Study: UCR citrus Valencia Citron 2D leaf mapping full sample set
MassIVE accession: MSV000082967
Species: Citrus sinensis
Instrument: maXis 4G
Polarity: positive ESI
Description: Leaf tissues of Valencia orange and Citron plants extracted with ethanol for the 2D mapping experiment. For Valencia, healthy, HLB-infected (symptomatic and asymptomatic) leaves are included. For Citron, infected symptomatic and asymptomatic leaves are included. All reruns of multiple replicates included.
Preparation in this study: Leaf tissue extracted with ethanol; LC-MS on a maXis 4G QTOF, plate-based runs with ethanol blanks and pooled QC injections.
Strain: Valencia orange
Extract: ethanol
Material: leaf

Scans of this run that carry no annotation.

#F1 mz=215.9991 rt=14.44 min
<pre>
87.9773	100
90.9754	13
133.9307	6
133.9832	5
138.9870	6
140.9694	7
148.9813	6
169.9480	6
173.9901	71
174.1053	5
176.1112	5
196.1344	7
210.1064	6
215.9980	11
</pre>

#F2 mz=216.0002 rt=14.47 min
<pre>
80.9484	7
87.9765	86
90.9762	6
147.0367	7
148.9818	8
149.0704	7
165.0824	6
173.9886	100
174.9541	11
174.9969	18
188.9876	9
189.1167	8
192.0013	7
200.1123	8
</pre>

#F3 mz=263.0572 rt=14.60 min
<pre>
121.9680	21
123.9653	22
138.9922	8
144.9824	61
146.9754	8
149.9710	14
179.0321	19
181.0016	87
183.0055	18
191.0059	18
203.0306	13
204.0204	100
205.0240	9
206.0246	21
</pre>

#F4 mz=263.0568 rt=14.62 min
<pre>
121.9694	16
131.9607	17
139.9901	8
144.9826	38
145.9924	8
146.9799	8
163.0008	10
181.0025	100
183.0026	12
190.9995	36
204.0181	71
206.0172	17
222.0321	11
263.0549	9
</pre>

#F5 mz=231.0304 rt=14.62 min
<pre>
121.9653	8
133.9567	8
148.9773	79
150.9725	16
158.9733	44
160.9703	15
171.9964	100
173.9624	8
173.9908	40
191.0255	8
192.0064	8
197.1856	6
198.1563	8
209.0360	7
</pre>

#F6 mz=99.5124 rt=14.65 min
<pre>
74.9335	3
79.0032	5
83.9953	4
84.9940	4
87.0045	4
88.0039	69
89.0029	31
93.9992	3
97.0091	100
98.0059	35
</pre>

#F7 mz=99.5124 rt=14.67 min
<pre>
78.9993	16
79.9966	3
83.9968	2
88.0040	46
89.0028	18
89.9996	3
92.9988	2
96.0088	4
97.0097	100
97.0314	4
98.0074	31
</pre>

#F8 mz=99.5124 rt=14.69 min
<pre>
74.9412	5
78.9980	16
79.9956	3
87.0062	22
88.0040	61
89.0025	16
89.0513	5
96.0094	15
97.0095	100
97.0300	6
98.0077	39
</pre>

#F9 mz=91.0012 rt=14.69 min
<pre>
75.9219	2
78.8819	2
78.9994	26
79.0325	6
79.9982	10
83.9971	7
84.9954	5
87.0021	4
87.9775	4
88.0042	100
88.1249	3
89.0026	45
91.0024	7
</pre>

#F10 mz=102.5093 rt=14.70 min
<pre>
79.0191	63
79.0756	6
80.0207	5
81.9951	19
84.9588	5
88.0228	100
89.9949	6
90.0205	7
91.0009	78
92.0002	17
97.0287	43
99.0039	7
100.0044	20
101.0041	9
</pre>

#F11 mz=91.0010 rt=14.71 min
<pre>
78.9986	19
79.9979	15
81.0137	7
83.9969	12
87.0032	19
88.0049	100
89.0029	33
91.0023	5
</pre>

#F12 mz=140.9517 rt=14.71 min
<pre>
88.9511	3
98.8998	5
98.9753	30
99.9443	3
100.9344	4
111.9678	3
116.9293	3
116.9837	3
118.0323	5
118.9416	14
121.9610	8
128.9501	7
131.9576	3
140.9518	100
</pre>

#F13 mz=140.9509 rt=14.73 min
<pre>
96.9721	6
98.8981	8
98.9768	16
102.9481	5
104.9637	5
107.9536	8
113.9632	9
117.9450	8
118.9422	6
121.9597	5
128.9402	5
131.9746	6
134.9959	7
140.9502	100
</pre>

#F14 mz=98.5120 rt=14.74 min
<pre>
77.9993	10
82.9966	10
87.0040	100
87.9800	6
88.0028	15
88.0227	17
88.9616	6
89.9645	3
90.9464	4
95.0102	6
96.0094	43
96.0965	4
97.0103	22
</pre>

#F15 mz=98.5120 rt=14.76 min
<pre>
77.9998	19
78.9963	3
81.9995	4
82.9967	3
86.0070	11
87.0039	100
87.0945	4
88.0010	4
88.0243	3
90.0082	5
90.9490	4
95.0102	6
96.0091	70
97.0084	6
</pre>

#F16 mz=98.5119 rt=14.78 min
<pre>
78.0017	9
82.9971	15
86.0077	6
87.0045	97
88.0050	20
88.0209	24
89.9633	13
92.9445	5
96.0084	100
96.1265	2
</pre>

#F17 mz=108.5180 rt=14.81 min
<pre>
77.9973	20
82.9724	3
86.0057	13
87.0050	100
88.0250	10
96.0095	54
97.0077	10
97.0289	16
98.0134	7
99.9475	9
106.0343	8
</pre>

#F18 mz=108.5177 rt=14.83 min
<pre>
76.9978	3
77.9985	16
78.9975	3
86.0064	12
87.0042	100
88.0239	3
90.9489	6
95.0098	5
96.0090	47
97.0286	22
98.0113	3
99.9470	4
105.0077	3
106.0338	14
</pre>

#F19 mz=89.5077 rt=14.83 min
<pre>
77.9985	14
82.9945	2
87.0040	100
</pre>

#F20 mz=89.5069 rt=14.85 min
<pre>
77.9990	19
86.0036	4
87.0040	100
</pre>

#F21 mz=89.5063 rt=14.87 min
<pre>
77.9986	12
82.9964	2
86.0045	5
87.0036	100
</pre>

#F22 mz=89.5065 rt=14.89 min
<pre>
77.9981	16
86.0062	4
87.0038	100
</pre>

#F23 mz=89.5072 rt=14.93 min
<pre>
77.9992	17
82.9962	4
86.0053	2
87.0040	100
</pre>

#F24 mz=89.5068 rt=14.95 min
<pre>
77.9983	17
86.0059	3
87.0041	100
88.0048	3
</pre>

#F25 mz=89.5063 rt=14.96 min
<pre>
77.9990	17
79.0173	10
86.0067	16
87.0047	100
</pre>

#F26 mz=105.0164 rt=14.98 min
<pre>
74.9348	7
77.0012	7
78.0002	71
78.9988	9
82.9970	12
86.0102	7
87.0042	100
88.0056	10
89.9527	13
90.9493	9
91.0030	5
96.0108	16
97.9572	7
99.9483	19
</pre>

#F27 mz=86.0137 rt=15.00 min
<pre>
76.9976	9
77.9983	100
78.9960	8
82.9970	19
</pre>

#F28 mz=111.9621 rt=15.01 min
<pre>
77.9983	20
79.0011	4
81.9356	5
86.0045	3
87.0039	100
89.0017	4
90.9490	14
96.0081	19
97.0102	6
98.0073	7
99.0322	5
99.9476	29
100.9409	4
101.9484	3
</pre>

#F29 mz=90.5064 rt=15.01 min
<pre>
77.9744	4
77.9999	23
78.9996	4
80.9314	3
83.9972	4
84.9264	3
84.9956	3
86.0065	11
87.0039	100
89.0028	7
</pre>
